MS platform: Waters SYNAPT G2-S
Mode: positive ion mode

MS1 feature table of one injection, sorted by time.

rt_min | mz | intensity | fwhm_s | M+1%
9.79 | 660.438 | 2.5e3 | 21 | -
9.79 | 547.335 | 2.4e3 | 25 | -
9.83 | 708.489 | 4.6e3 | 22 | -
9.83 | 587.465 | 3.7e3 | 47 | -
9.83 | 603.438 | 3.3e3 | 27 | -
9.83 | 560.328 | 3.1e3 | 345 | -
9.83 | 714.477 | 2.7e3 | 28 | -
9.83 | 836.087 | 2.3e3 | 29 | -
9.87 | 678.479 | 3.3e3 | 143 | -
9.87 | 536.613 | 2.7e3 | 100 | -
9.90 | 705.938 | 2.8e3 | 158 | -
9.90 | 682.634 | 2.7e3 | 91 | -
9.90 | 390.313 | 2.6e3 | 26 | -
9.90 | 165.139 | 2.6e3 | 121 | -
9.90 | 605.542 | 2.4e3 | 26 | -
9.90 | 1053.770 | 2.4e3 | 47 | -
9.90 | 337.273 | 2.2e3 | 27 | -
9.94 | 587.868 | 2.7e3 | 53 | -
9.94 | 575.466 | 2.4e3 | 40 | -
9.97 | 609.281 | 2.8e3 | 28 | -
9.97 | 708.514 | 2.3e3 | 16 | -
10.00 | 607.443 | 4.8e3 | 70 | -
10.00 | 656.545 | 4.2e3 | 36 | -
10.00 | 560.502 | 3.5e3 | 64 | -
10.00 | 740.571 | 3.3e3 | 56 | -
10.00 | 746.543 | 3.1e3 | 34 | -
10.00 | 283.282 | 2.8e3 | 328 | -
10.00 | 747.575 | 2.4e3 | 34 | -
10.00 | 305.247 | 2.0e3 | 21 | -
10.04 | 696.577 | 3.1e3 | 83 | -
10.04 | 965.717 | 3.1e3 | 16 | -
10.04 | 713.610 | 2.4e3 | 21 | -
10.04 | 1145.758 | 2.2e3 | 17 | -
10.04 | 623.887 | 2.2e3 | 22 | -
10.07 | 665.532 | 3.9e3 | 179 | -
10.07 | 692.493 | 3.7e3 | 83 | -
10.07 | 701.573 | 2.8e3 | 55 | -
10.07 | 671.565 | 2.7e3 | 19 | -
10.07 | 309.205 | 2.7e3 | 17 | -
10.07 | 702.538 | 2.6e3 | 45 | -
10.07 | 632.473 | 2.6e3 | 25 | -
10.07 | 628.955 | 2.3e3 | 10 | -
10.07 | 355.283 | 2.3e3 | 27 | -
10.11 | 721.525 | 3.8e3 | 21 | -
10.11 | 369.351 | 2.8e3 | 13 | -
10.11 | 799.559 | 2.7e3 | 45 | -
10.11 | 576.502 | 2.7e3 | 21 | -
10.11 | 645.534 | 2.5e3 | 25 | -
10.11 | 654.411 | 2.4e3 | 13 | -
10.15 | 677.475 | 3.5e3 | 102 | -
10.15 | 123.044 | 3.5e3 | 53 | -
10.15 | 382.113 | 3.1e3 | 179 | -
10.15 | 868.615 | 2.7e3 | 25 | -
10.15 | 573.359 | 2.5e3 | 32 | -
10.15 | 579.663 | 2.5e3 | 34 | -
10.15 | 601.875 | 2.2e3 | 13 | -
10.19 | 676.519 | 2.8e3 | 43 | -
10.22 | 608.472 | 3.6e3 | 102 | -
10.22 | 680.481 | 2.8e3 | 40 | -
10.22 | 513.385 | 2.6e3 | 23 | -
10.26 | 731.495 | 4.4e3 | 40 | -
10.26 | 281.051 | 2.8e3 | 12 | -
10.29 | 588.554 | 3.5e3 | 111 | -
10.29 | 592.499 | 3.3e3 | 58 | -
10.29 | 535.901 | 2.6e3 | 77 | -
10.29 | 300.290 | 2.2e3 | 51 | -
10.32 | 762.220 | 5.5e3 | 38 | -
10.32 | 905.677 | 3.1e3 | 26 | -
10.32 | 426.218 | 2.8e3 | 211 | -
10.32 | 464.836 | 2.7e3 | 64 | -
10.32 | 365.277 | 2.5e3 | 51 | -
10.32 | 719.947 | 2.1e3 | 26 | -
10.36 | 656.545 | 3.7e3 | 15 | -
10.36 | 749.533 | 3.6e3 | 74 | -
10.36 | 673.482 | 2.3e3 | 13 | -
10.39 | 261.110 | 9.3e3 | 243 | -
10.39 | 658.487 | 4.0e3 | 108 | -
10.39 | 355.071 | 3.2e3 | 102 | -
10.39 | 250.178 | 2.2e3 | 19 | -
10.43 | 716.551 | 3.3e3 | 89 | -
10.43 | 848.515 | 2.6e3 | 32 | -
10.43 | 279.093 | 2.5e3 | 62 | -
10.43 | 309.204 | 2.4e3 | 13 | -
10.43 | 579.861 | 2.1e3 | 17 | -
10.46 | 411.398 | 2.6e3 | 32 | -
10.46 | 1185.849 | 2.4e3 | 40 | -
10.51 | 621.484 | 3.3e3 | 73 | -
10.51 | 600.520 | 2.6e3 | 34 | -
10.51 | 337.274 | 2.4e3 | 28 | -
10.51 | 575.464 | 2.2e3 | 13 | -
10.54 | 301.142 | 1.4e4 | 245 | -
10.54 | 168.048 | 2.9e3 | 215 | -
10.58 | 653.571 | 3.2e3 | 32 | -
10.58 | 567.555 | 3.1e3 | 62 | -
10.58 | 524.475 | 2.8e3 | 21 | -
10.58 | 833.637 | 2.5e3 | 47 | -
10.61 | 551.410 | 5.6e3 | 8 | -
10.61 | 656.538 | 4.1e3 | 14 | -
10.61 | 651.477 | 3.3e3 | 21 | -
10.61 | 369.351 | 2.3e3 | 21 | -
10.64 | 563.465 | 3.7e3 | 174 | -
10.64 | 612.555 | 3.2e3 | 211 | -
10.64 | 769.603 | 3.2e3 | 79 | -
10.64 | 1141.823 | 2.9e3 | 29 | -
10.64 | 633.509 | 2.6e3 | 10 | -
10.64 | 1112.672 | 2.6e3 | 102 | -
10.64 | 628.954 | 2.5e3 | 36 | -
10.64 | 590.484 | 2.4e3 | 36 | -
10.64 | 223.217 | 2.2e3 | 14 | -
10.68 | 734.540 | 6.1e3 | 73 | -
10.68 | 617.457 | 3.0e3 | 12 | -
10.68 | 747.575 | 2.7e3 | 10 | -
10.68 | 785.486 | 2.3e3 | 15 | -
10.71 | 857.603 | 2.9e3 | 38 | -
10.71 | 635.489 | 2.7e3 | 47 | -
10.71 | 587.867 | 2.6e3 | 47 | -
10.71 | 619.523 | 2.5e3 | 17 | -
10.71 | 605.542 | 2.3e3 | 25 | -
10.75 | 721.529 | 3.6e3 | 26 | -
10.75 | 327.078 | 2.2e3 | 19 | -
10.75 | 762.644 | 2.2e3 | 12 | -
10.78 | 603.495 | 3.6e3 | 110 | -
10.78 | 815.587 | 3.3e3 | 60 | -
10.78 | 707.513 | 2.5e3 | 17 | -
10.78 | 1189.781 | 2.4e3 | 26 | -
10.78 | 727.950 | 2.4e3 | 15 | -
10.83 | 701.533 | 3.0e3 | 47 | -
10.83 | 660.437 | 2.6e3 | 30 | -
10.86 | 634.489 | 4.5e3 | 222 | -
10.86 | 601.875 | 2.4e3 | 28 | -
10.90 | 551.410 | 1.1e4 | 10 | -
10.90 | 529.429 | 6.3e3 | 10 | -
10.90 | 567.384 | 5.6e3 | 8 | -
10.90 | 341.304 | 2.7e3 | 69 | -
10.90 | 1013.681 | 2.5e3 | 40 | -
10.93 | 629.457 | 3.5e3 | 206 | -
10.93 | 497.379 | 3.1e3 | 132 | -
10.93 | 168.150 | 2.7e3 | 115 | -
10.93 | 437.235 | 2.6e3 | 21 | -
10.93 | 503.330 | 2.3e3 | 19 | -
10.93 | 250.178 | 2.1e3 | 13 | -
10.96 | 733.543 | 8.2e3 | 117 | -
10.96 | 682.633 | 2.9e3 | 34 | -
10.96 | 431.392 | 2.8e3 | 77 | -
10.96 | 1068.646 | 2.7e3 | 67 | -
10.96 | 799.559 | 2.7e3 | 27 | -
10.96 | 609.281 | 2.6e3 | 115 | -
10.96 | 836.087 | 2.5e3 | 47 | -
10.96 | 606.461 | 2.4e3 | 38 | -
11.00 | 717.508 | 4.0e3 | 206 | 59
11.00 | 708.485 | 2.8e3 | 23 | -
11.00 | 761.587 | 2.7e3 | 12 | -
11.00 | 868.613 | 2.5e3 | 30 | -
11.03 | 714.477 | 3.0e3 | 45 | -
11.03 | 771.551 | 3.0e3 | 36 | -
11.03 | 639.899 | 2.9e3 | 100 | -
11.03 | 705.557 | 2.4e3 | 23 | -
11.07 | 585.341 | 1.3e4 | 10 | -
11.07 | 547.386 | 1.2e4 | 10 | 45
11.07 | 361.186 | 4.8e3 | 10 | -
11.07 | 564.412 | 4.3e3 | 8 | -
11.07 | 701.533 | 2.9e3 | 98 | -
11.07 | 297.240 | 2.4e3 | 14 | -
11.07 | 573.359 | 2.3e3 | 36 | -
11.10 | 607.442 | 4.0e3 | 32 | -
11.10 | 640.538 | 3.1e3 | 100 | -
11.10 | 632.396 | 2.4e3 | 36 | -
11.14 | 687.202 | 3.9e3 | 134 | -
11.14 | 619.524 | 2.8e3 | 17 | -
11.18 | 646.525 | 3.9e3 | 335 | -
11.18 | 785.488 | 2.9e3 | 29 | -
11.22 | 906.687 | 3.5e3 | 47 | -
11.22 | 513.387 | 2.2e3 | 23 | -
11.25 | 619.470 | 4.2e3 | 132 | -
11.25 | 841.637 | 3.6e3 | 166 | -
11.25 | 651.480 | 3.5e3 | 32 | -
11.25 | 735.552 | 2.8e3 | 19 | -
11.25 | 165.138 | 2.5e3 | 49 | -
11.25 | 660.437 | 2.3e3 | 26 | -
11.25 | 616.498 | 2.3e3 | 28 | -
11.28 | 815.586 | 3.3e3 | 24 | -
11.28 | 662.501 | 3.1e3 | 17 | -
11.28 | 553.639 | 2.8e3 | 93 | -
11.28 | 1185.849 | 2.5e3 | 32 | -
11.28 | 616.583 | 2.2e3 | 19 | -
11.28 | 683.507 | 2.2e3 | 10 | -
11.32 | 721.529 | 3.8e3 | 36 | -
11.32 | 383.315 | 2.8e3 | 17 | -
11.32 | 632.473 | 2.7e3 | 40 | -
11.32 | 1141.824 | 2.6e3 | 25 | -
11.32 | 1082.804 | 2.4e3 | 23 | -
11.35 | 1053.770 | 2.3e3 | 47 | -
11.35 | 1126.829 | 2.3e3 | 27 | -
11.35 | 538.492 | 2.2e3 | 56 | -
11.39 | 731.495 | 3.0e3 | 49 | -
11.39 | 123.044 | 2.5e3 | 40 | -
11.39 | 590.485 | 2.2e3 | 12 | -
11.42 | 645.534 | 3.6e3 | 57 | -
11.42 | 749.536 | 3.4e3 | 15 | -
11.42 | 722.508 | 2.9e3 | 51 | -
